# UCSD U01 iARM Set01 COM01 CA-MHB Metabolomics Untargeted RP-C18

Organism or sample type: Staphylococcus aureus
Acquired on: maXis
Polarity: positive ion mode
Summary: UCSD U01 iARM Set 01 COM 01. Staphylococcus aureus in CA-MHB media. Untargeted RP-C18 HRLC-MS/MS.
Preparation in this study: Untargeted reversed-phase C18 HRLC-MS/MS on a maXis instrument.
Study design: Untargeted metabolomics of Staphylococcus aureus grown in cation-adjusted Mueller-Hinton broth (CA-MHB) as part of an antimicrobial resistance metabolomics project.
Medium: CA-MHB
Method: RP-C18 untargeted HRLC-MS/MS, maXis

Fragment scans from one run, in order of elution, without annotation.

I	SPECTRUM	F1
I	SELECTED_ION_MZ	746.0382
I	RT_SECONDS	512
mz 117.0955 intensity 383,
mz 157.1290 intensity 999,
mz 215.1689 intensity 426,
mz 301.0617 intensity 369

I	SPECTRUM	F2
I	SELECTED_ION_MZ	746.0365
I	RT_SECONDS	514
mz 117.0946 intensity 537,
mz 157.1276 intensity 999,
mz 206.1462 intensity 443

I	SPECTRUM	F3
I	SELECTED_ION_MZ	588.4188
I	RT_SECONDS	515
mz 186.1273 intensity 353,
mz 558.0141 intensity 999,
mz 586.0453 intensity 317

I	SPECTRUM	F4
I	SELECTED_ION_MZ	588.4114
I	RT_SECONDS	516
mz 117.0973 intensity 473,
mz 175.1342 intensity 621,
mz 233.1788 intensity 416,
mz 558.0132 intensity 999

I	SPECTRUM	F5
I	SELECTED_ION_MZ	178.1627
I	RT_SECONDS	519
mz 94.9084 intensity 54,
mz 135.1070 intensity 76,
mz 148.1165 intensity 193,
mz 149.1247 intensity 999,
mz 150.1262 intensity 167,
mz 178.1636 intensity 629

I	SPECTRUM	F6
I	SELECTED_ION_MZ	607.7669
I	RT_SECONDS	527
mz 117.0954 intensity 731,
mz 175.1397 intensity 440,
mz 186.1320 intensity 488,
mz 604.4235 intensity 593,
mz 605.4145 intensity 999

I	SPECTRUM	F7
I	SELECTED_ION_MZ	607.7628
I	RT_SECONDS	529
mz 117.0959 intensity 868,
mz 175.1349 intensity 855,
mz 380.7549 intensity 552,
mz 389.2596 intensity 848,
mz 429.2886 intensity 697,
mz 604.4072 intensity 703,
mz 605.4230 intensity 999

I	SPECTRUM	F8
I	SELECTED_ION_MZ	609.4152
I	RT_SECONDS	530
mz 80.9551 intensity 17,
mz 117.0961 intensity 37,
mz 175.1362 intensity 25,
mz 233.1754 intensity 14,
mz 313.2019 intensity 19,
mz 331.2167 intensity 18,
mz 438.2961 intensity 15,
mz 606.4395 intensity 23,
mz 607.7056 intensity 15,
mz 609.4155 intensity 999

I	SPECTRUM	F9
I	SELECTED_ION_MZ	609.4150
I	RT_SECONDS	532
mz 107.9701 intensity 14,
mz 117.0968 intensity 25,
mz 175.1358 intensity 15,
mz 186.1302 intensity 23,
mz 233.1818 intensity 13,
mz 255.1613 intensity 13,
mz 371.2402 intensity 23,
mz 609.4156 intensity 999

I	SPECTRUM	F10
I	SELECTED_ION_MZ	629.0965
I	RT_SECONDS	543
mz 87.0513 intensity 17,
mz 117.0955 intensity 24,
mz 175.1364 intensity 42,
mz 176.1391 intensity 18,
mz 223.0679 intensity 59,
mz 225.0435 intensity 34,
mz 281.0533 intensity 21,
mz 285.0114 intensity 51,
mz 291.2248 intensity 27,
mz 299.0657 intensity 24,
mz 355.0722 intensity 79,
mz 356.0752 intensity 24,
mz 357.0729 intensity 19,
mz 360.0259 intensity 17,
mz 525.3576 intensity 20,
mz 629.0975 intensity 999

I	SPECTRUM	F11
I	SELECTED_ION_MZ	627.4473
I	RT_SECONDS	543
mz 117.0959 intensity 599,
mz 175.1384 intensity 234,
mz 215.1519 intensity 183,
mz 223.0704 intensity 513,
mz 224.0681 intensity 287,
mz 233.1732 intensity 207,
mz 285.0074 intensity 253,
mz 299.0630 intensity 416,
mz 313.2068 intensity 193,
mz 355.0711 intensity 932,
mz 356.0703 intensity 404,
mz 371.1037 intensity 241,
mz 389.2513 intensity 332,
mz 487.3228 intensity 183,
mz 542.0117 intensity 183,
mz 624.0304 intensity 999,
mz 625.0353 intensity 342

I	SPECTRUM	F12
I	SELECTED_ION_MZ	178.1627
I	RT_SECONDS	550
mz 134.1007 intensity 62,
mz 135.1076 intensity 42,
mz 148.1171 intensity 133,
mz 149.1246 intensity 999,
mz 150.1287 intensity 59,
mz 178.1622 intensity 425

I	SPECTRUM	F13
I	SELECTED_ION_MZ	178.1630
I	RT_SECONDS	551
mz 94.9046 intensity 43,
mz 120.0883 intensity 40,
mz 134.0999 intensity 78,
mz 135.0977 intensity 40,
mz 136.1150 intensity 41,
mz 148.1159 intensity 201,
mz 149.1243 intensity 999,
mz 150.1261 intensity 95,
mz 178.1638 intensity 740

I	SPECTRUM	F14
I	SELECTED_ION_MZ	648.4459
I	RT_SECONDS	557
mz 175.1348 intensity 73,
mz 608.4208 intensity 579,
mz 609.4261 intensity 224,
mz 646.4290 intensity 52,
mz 646.9238 intensity 87,
mz 648.4432 intensity 999

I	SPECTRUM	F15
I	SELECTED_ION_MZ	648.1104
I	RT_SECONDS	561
mz 81.0370 intensity 19,
mz 117.0952 intensity 38,
mz 175.1353 intensity 34,
mz 233.1768 intensity 25,
mz 467.8224 intensity 15,
mz 608.4178 intensity 56,
mz 609.4162 intensity 24,
mz 621.4102 intensity 15,
mz 646.4300 intensity 34,
mz 648.1101 intensity 999

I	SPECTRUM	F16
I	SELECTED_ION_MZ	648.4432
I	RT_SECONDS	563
mz 99.0844 intensity 19,
mz 115.0816 intensity 11,
mz 117.0961 intensity 45,
mz 175.1382 intensity 45,
mz 176.1412 intensity 11,
mz 186.1264 intensity 19,
mz 215.1505 intensity 15,
mz 233.1781 intensity 22,
mz 291.2130 intensity 14,
mz 313.1982 intensity 20,
mz 331.2097 intensity 13,
mz 389.2518 intensity 13,
mz 429.2859 intensity 14,
mz 467.8093 intensity 13,
mz 608.4186 intensity 20,
mz 609.4229 intensity 13,
mz 646.4236 intensity 19,
mz 646.9377 intensity 16,
mz 648.4439 intensity 999

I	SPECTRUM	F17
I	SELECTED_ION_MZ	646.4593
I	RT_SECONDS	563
mz 81.0338 intensity 265,
mz 117.0970 intensity 999,
mz 175.1361 intensity 868,
mz 186.1296 intensity 276,
mz 233.1779 intensity 913,
mz 244.1704 intensity 344,
mz 291.2289 intensity 376,
mz 331.2177 intensity 331,
mz 389.2548 intensity 413,
mz 447.2989 intensity 272,
mz 608.4131 intensity 510

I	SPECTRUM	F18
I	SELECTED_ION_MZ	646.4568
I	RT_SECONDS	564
mz 117.0948 intensity 999,
mz 175.1360 intensity 817,
mz 186.1295 intensity 267,
mz 233.1775 intensity 785,
mz 313.1986 intensity 211,
mz 371.2448 intensity 202,
mz 389.2565 intensity 473,
mz 447.2935 intensity 274,
mz 467.8088 intensity 199,
mz 487.3174 intensity 310,
mz 621.4230 intensity 228

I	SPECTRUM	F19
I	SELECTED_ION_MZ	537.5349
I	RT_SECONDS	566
mz 256.2825 intensity 39,
mz 281.2961 intensity 117,
mz 282.2399 intensity 38,
mz 282.2835 intensity 999,
mz 283.2861 intensity 210,
mz 299.3064 intensity 231,
mz 300.3083 intensity 68,
mz 537.5388 intensity 34

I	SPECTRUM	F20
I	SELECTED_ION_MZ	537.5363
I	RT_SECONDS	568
mz 281.2937 intensity 117,
mz 282.2828 intensity 999,
mz 283.2876 intensity 285,
mz 284.2924 intensity 39,
mz 299.3087 intensity 202,
mz 300.3152 intensity 39,
mz 310.3136 intensity 32,
mz 537.5408 intensity 65

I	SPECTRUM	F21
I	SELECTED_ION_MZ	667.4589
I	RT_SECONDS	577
mz 90.9823 intensity 143,
mz 117.0944 intensity 92,
mz 158.9676 intensity 398,
mz 175.1346 intensity 131,
mz 186.1279 intensity 148,
mz 216.9259 intensity 146,
mz 226.9543 intensity 829,
mz 362.9255 intensity 104,
mz 648.1049 intensity 274,
mz 648.4333 intensity 141,
mz 648.7773 intensity 89,
mz 667.4569 intensity 999

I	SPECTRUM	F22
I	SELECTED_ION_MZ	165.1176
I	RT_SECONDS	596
mz 84.9653 intensity 999,
mz 102.9746 intensity 165,
mz 120.9849 intensity 42,
mz 124.0913 intensity 113
